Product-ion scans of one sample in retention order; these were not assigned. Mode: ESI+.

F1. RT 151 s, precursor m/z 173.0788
strong (>30%): 173.0788
medium (5-30%): 113.0702 113.9656 114.0854 131.9291 131.9519 136.0671 141.9044 149.9417 150.0158 167.9518
weak (<5%): 96.9272

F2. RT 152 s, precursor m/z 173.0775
strong (>30%): 173.0785
medium (5-30%): 90.9029 97.9930 113.1036 124.0857 127.0396 131.9270 131.9497 148.9915 149.9392 150.0166 154.9489 155.9702 163.0692

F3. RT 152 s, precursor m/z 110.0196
strong (>30%): 87.0047 96.0091 99.0138 105.0135
medium (5-30%): 108.0182

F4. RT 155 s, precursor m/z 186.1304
strong (>30%): 163.1144
medium (5-30%): 74.9490 111.0612 115.0555 116.9859 117.9798 118.9464 118.9630 127.0914 128.9446 140.9920 141.0067 141.0891 144.9791 145.1071 153.0022 153.0291 163.0928 163.9697 164.0588 181.1225 183.1311 186.1285
weak (<5%): 121.0639 125.0557 131.0873 181.0008

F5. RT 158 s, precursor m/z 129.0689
strong (>30%): 129.0697
medium (5-30%): 113.9661 127.0526
weak (<5%): 85.0848

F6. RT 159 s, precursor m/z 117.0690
strong (>30%): 117.0694
medium (5-30%): 91.0510 115.0541
weak (<5%): 114.0350

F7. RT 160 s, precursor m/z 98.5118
strong (>30%): 87.0044 96.0097
medium (5-30%): 96.0788

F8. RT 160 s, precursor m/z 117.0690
strong (>30%): 117.0695
medium (5-30%): 99.0454 115.0517
weak (<5%): 76.9312 88.0717 88.9225

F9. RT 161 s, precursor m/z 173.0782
strong (>30%): 131.9276 173.0799
medium (5-30%): 93.9647 117.0696 127.9780 128.9940 130.0218 130.0740 132.9594 138.0281 149.9421 155.9747 167.9755 171.1313

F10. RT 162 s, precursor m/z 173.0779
strong (>30%): 173.0770
medium (5-30%): 117.0646 131.0574 131.9709 132.8896 139.8362 145.9806 149.9418 150.0082 151.9438 154.9574 154.9839 155.9813 162.0596 165.0162 171.0819
weak (<5%): 84.9570 155.0980 164.1643

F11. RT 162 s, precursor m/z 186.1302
strong (>30%): 163.1146
medium (5-30%): 75.0253 89.0414 93.0351 98.9777 113.0128 113.9642 117.0677 121.0304 128.0507 132.9725 135.0462 144.0181 145.1035 147.0805 162.0075 162.9761 164.0298 164.1167 165.1139 174.0070 176.9926 181.1209

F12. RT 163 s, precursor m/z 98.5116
strong (>30%): 87.0045 96.0074
medium (5-30%): 77.9967 82.9977 86.0063

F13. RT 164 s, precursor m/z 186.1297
strong (>30%): 163.1148 186.1295
medium (5-30%): 116.9599 122.9373 127.0950 129.0764 140.0021 145.1030 146.1106 147.0967 157.0993 157.9903 158.0112 159.0067 165.9697 174.0125 177.0856 180.0209 181.0274 181.1277

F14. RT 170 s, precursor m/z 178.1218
strong (>30%): 178.1213
medium (5-30%): 74.9303 91.0514 119.0447 128.9614 130.9971 131.0480 135.9177 145.0482 147.0761 153.0209 157.0086 157.9992 161.0785

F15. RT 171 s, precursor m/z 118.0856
strong (>30%): 117.0698 118.0849
medium (5-30%): 117.0503 117.9627

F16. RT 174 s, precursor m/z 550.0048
strong (>30%): 526.5139 526.9942
medium (5-30%): 84.0792 99.0453 115.9618 129.1017 130.1037 133.9723 148.0581 211.0419 219.0649 238.9509 283.0558 367.2780 383.0090 441.9881 444.1689 449.2398 458.4379 509.2238 517.1873 517.9686 525.9976 527.4871 530.0274 538.5035 540.5143 545.9354

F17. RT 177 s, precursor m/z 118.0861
strong (>30%): 118.0865
medium (5-30%): 98.9762

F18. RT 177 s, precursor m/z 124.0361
strong (>30%): 107.9537 113.9614 124.0396

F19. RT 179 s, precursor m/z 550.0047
strong (>30%): 526.9940
medium (5-30%): 107.0314 115.9552 130.0484 136.0591 167.9337 204.1087 218.0988 232.9581 238.9309 252.9530 281.8646 304.9137 306.9560 314.9110 340.8993 357.1575 404.7543 465.0771 473.4369 526.5000 531.4985 533.3489 535.5005 537.0185 537.9910 538.4969 547.6294

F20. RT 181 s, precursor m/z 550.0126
strong (>30%): 526.9929
medium (5-30%): 86.0968 95.0089 115.9642 116.0014 129.0987 130.9994 133.9675 166.0278 166.9428 276.9705 311.3208 424.6954 435.8834 439.1941 446.9581 448.1327 470.2551 470.9773 474.9563 489.9671 518.5237 526.4719 526.5235 527.4877 531.4942 540.5041 541.4844

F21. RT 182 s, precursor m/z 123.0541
strong (>30%): 123.0545
medium (5-30%): 99.9468 100.9551 105.0341
weak (<5%): 116.9611

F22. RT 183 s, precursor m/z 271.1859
strong (>30%): 271.1862
medium (5-30%): 107.0849 134.9975 136.0856 139.0731 143.0845 159.9749 162.0565 162.0976 192.9940 195.1355 201.0150 209.0330 213.9456 252.2001 254.0935 255.9667 267.3217 269.2090
weak (<5%): 224.2131 251.1932

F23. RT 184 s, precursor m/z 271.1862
strong (>30%): 271.1852
medium (5-30%): 113.0575 121.0996 129.0726 149.0119 163.1473 170.0980 184.1730 193.9185 195.1375 233.1870 237.9796 254.9935 255.1567

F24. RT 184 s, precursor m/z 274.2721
strong (>30%): 274.2705
medium (5-30%): 85.0670 125.0149 139.0519 155.0991 168.9537 184.0549 196.0273 197.0371 199.1289 208.9704 219.0372 223.0493 251.0383 257.9500 258.1779 270.7562

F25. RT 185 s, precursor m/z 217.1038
strong (>30%): 217.1027
medium (5-30%): 111.9515 116.0706 116.9849 149.0101 161.0507 174.0907 185.9994 191.0843 192.9506 193.9917 195.0492 197.0615 215.0592
weak (<5%): 167.0979

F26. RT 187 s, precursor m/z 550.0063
strong (>30%): 526.9940
medium (5-30%): 115.9606 116.0671 129.0992 133.9742 222.9643 226.1224 232.9097 238.9727 265.1180 301.8563 304.0116 307.9968 317.8247 387.2899 431.9002 438.9498 442.9746 456.9624 463.7529 478.7160 520.0068 522.1799 526.5195 527.4856 527.9918 531.4869 538.5104

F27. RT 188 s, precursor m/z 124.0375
strong (>30%): 90.9445 102.9551 124.0380
medium (5-30%): 99.9481 108.9546

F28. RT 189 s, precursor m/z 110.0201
strong (>30%): 87.0060 96.0088 99.0136
medium (5-30%): 86.0073 88.0056

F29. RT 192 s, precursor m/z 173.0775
strong (>30%): 173.0796
medium (5-30%): 100.0777 128.1051 130.9293 131.9291 131.9629 139.9883 149.9406 149.9626 150.0163 159.9864
weak (<5%): 114.0561 169.0343 169.9457

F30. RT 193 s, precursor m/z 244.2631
strong (>30%): 244.2645
medium (5-30%): 105.1181
weak (<5%): 93.0544 130.9986 137.0033 164.0927 200.1700 204.9565 218.0275

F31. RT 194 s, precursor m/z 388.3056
strong (>30%): 388.3055
medium (5-30%): 85.0291 97.0992 136.0722 191.1785 206.9605 239.0439 245.9658 250.0832 294.9849 366.4501
weak (<5%): 80.9510 85.0996 130.0514 146.9951 211.0133 224.7809 244.0100 251.1329 314.9459 324.8578 324.9726 333.2133 350.0761 351.7419 354.0461 366.0500 366.9209

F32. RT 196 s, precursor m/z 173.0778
strong (>30%): 173.0775
medium (5-30%): 115.0800 131.9288 146.1068 149.9440 155.9761

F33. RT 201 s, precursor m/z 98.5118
strong (>30%): 78.9998 87.0038
medium (5-30%): 90.9445 96.0064 96.0296

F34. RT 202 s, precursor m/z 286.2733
strong (>30%): 268.2651 286.2750
medium (5-30%): 106.0867 115.0425 131.0067 135.9880 169.0860 184.9449 185.0147 191.1186 207.0471 242.0521 249.2355 266.1730 269.2708
weak (<5%): 174.9591 182.9819 197.0505 206.0351 221.0406 223.2580 225.0170 230.9454 249.0554 249.1822 252.0624 262.0681 271.2236

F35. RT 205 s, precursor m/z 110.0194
strong (>30%): 87.0031 96.0086 99.0134
medium (5-30%): 78.0017 88.8822 89.0050 92.0146 96.0654 96.0990 97.0093 97.0286 98.0129

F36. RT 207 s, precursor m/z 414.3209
strong (>30%): 414.3207
medium (5-30%): 89.0418 95.0797 119.0831 128.0178 133.0959 221.9343 336.2201 338.9417 362.0187 384.6872
weak (<5%): 85.0242 145.0402 147.1134 187.0595 200.9668 204.1217 211.1868 220.1300 232.9995 239.0123 239.1194 247.8560 266.9459 268.0063 275.9034 298.9187 331.2254

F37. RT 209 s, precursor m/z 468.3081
strong (>30%): 184.0736 468.3106
medium (5-30%): 108.8573 116.9322 185.0802 212.9317 273.1594 326.2951 399.7701
weak (<5%): 86.0926 104.1027 109.1003 140.0724 156.9780 169.0048 184.0347 185.1228 285.2375 293.0575 351.1393 383.2541 395.1130 406.9844 409.1793 431.0333 452.3173 463.1599 465.2887

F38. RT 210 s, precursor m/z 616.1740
strong (>30%): 557.1600 616.1765
medium (5-30%): 79.0527 84.0431 146.1689 235.9188 370.2059 371.1526 391.1474 468.0211 468.0923 470.1288 472.1344 476.2982 497.1419 498.1346 527.6114 552.0285 558.1697 558.2276 559.1564 562.2681 575.3057 594.9994 598.8352 604.7972 613.2198 614.1647

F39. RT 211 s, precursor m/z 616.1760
strong (>30%): 557.1653 616.1760
medium (5-30%): 120.0885 228.0151 232.0559 267.1127 285.1087 362.9165 475.7895 495.1466 497.1453 498.1141 498.1463 499.1519 557.5756 558.1686 559.1741 614.1898
weak (<5%): 117.0698 133.0827 162.9621 185.0840 224.8902 265.0408 274.0883 483.1281 593.5682 595.3011

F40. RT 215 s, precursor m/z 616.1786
strong (>30%): 557.1627 616.1790
medium (5-30%): 120.0849 217.1054 244.1235 250.9117 373.4127 424.0438 438.1894 498.1519 499.1505 500.1564 511.6685 558.1742 558.4308 559.1722 614.1942
weak (<5%): 136.0782 201.0569 203.0071 451.8586 490.2899 496.1480 497.1245 498.0959 557.0956 581.7471 607.9295

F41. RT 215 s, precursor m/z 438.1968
strong (>30%): 330.9455 395.8563 438.1974
medium (5-30%): 97.0623 141.0712 163.0176 163.1118 177.0624 227.1267 228.9439 242.1622 263.1508 264.2705 267.0031 309.9179 337.1875 339.9926 358.2097 366.7640 369.1185 372.8680 390.6692 394.9146 399.1331 407.7684 417.8671 430.8031 435.9087

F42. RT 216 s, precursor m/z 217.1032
strong (>30%): 217.1070
medium (5-30%): 133.9243 173.9408 176.1180 176.9750 187.0706 194.9868

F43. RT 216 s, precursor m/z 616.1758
strong (>30%): 616.1780
medium (5-30%): 198.9516 253.0285 263.9456 444.9640 496.1566 497.1439 498.1558 499.1495 557.1795 558.1685 559.1793 614.1792
weak (<5%): 80.9475 209.1393 245.0731 247.9343 285.9494 286.2525 353.6592 366.1359 380.9538 437.1921 464.1750 467.3238 488.1094 535.1928 613.8317

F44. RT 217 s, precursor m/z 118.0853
strong (>30%): 117.0707 118.0855
medium (5-30%): 116.9580 116.9819 117.0480 117.9650

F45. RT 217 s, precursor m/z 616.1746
strong (>30%): 498.1466 557.1649 616.1768
medium (5-30%): 129.1012 278.9701 339.8026 387.0451 431.2293 432.8983 438.4643 506.9506 558.1681 595.3458 613.2842
weak (<5%): 208.9685 245.9111 252.9433 267.1593 317.0553 363.9110 453.9532 466.9101 484.1248 498.1052 559.9937 563.2697 578.6421 614.1867

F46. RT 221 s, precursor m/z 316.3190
strong (>30%): 316.3226
medium (5-30%): 91.0552 99.9614 130.0307 149.0110 155.0443 171.9314 186.0458 192.9940 198.9994 201.0236 202.9564 233.2200 240.2475 267.1369 288.9302 297.2301
weak (<5%): 162.9450 284.0316

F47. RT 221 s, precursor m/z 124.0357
strong (>30%): 97.0696 113.9632 120.9822

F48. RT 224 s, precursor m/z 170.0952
strong (>30%): 170.0957
medium (5-30%): 135.1046 147.9951 166.0160

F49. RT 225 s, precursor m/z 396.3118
strong (>30%): 396.3120
medium (5-30%): 119.0794 139.1114 142.9810 162.1426 171.9923 191.0203 191.1820 226.1219 244.8604 250.8820 273.9632 306.3691 312.1794 315.9451 331.9797 356.9280 357.2884 374.0466 379.3233 384.0747 390.8317 390.9116
weak (<5%): 257.1352 354.0677

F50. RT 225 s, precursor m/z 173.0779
strong (>30%): 173.0788
medium (5-30%): 127.0732 146.9946 150.0156 153.9541 154.9631 156.9752 167.9483

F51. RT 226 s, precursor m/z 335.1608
strong (>30%): 335.1634
medium (5-30%): 80.1041 81.0671 113.0975 134.9967 137.0867 147.1025 149.0218 188.9793 189.0641 192.9579 203.0161 210.9014 221.0824 227.0473 227.1977 243.0710 249.0228 267.0311 267.1087 279.2381 283.9129 290.0110 320.1575 333.1322
weak (<5%): 214.1145 286.8206

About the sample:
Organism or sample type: Mus musculus
Mass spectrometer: Bruker impact HD (Q-TOF)
Preparation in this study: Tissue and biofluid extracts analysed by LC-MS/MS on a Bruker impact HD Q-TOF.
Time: embryonic day 17.5
Project: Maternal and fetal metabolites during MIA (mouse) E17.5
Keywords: Microbiome, pregnancy, fetomaternal
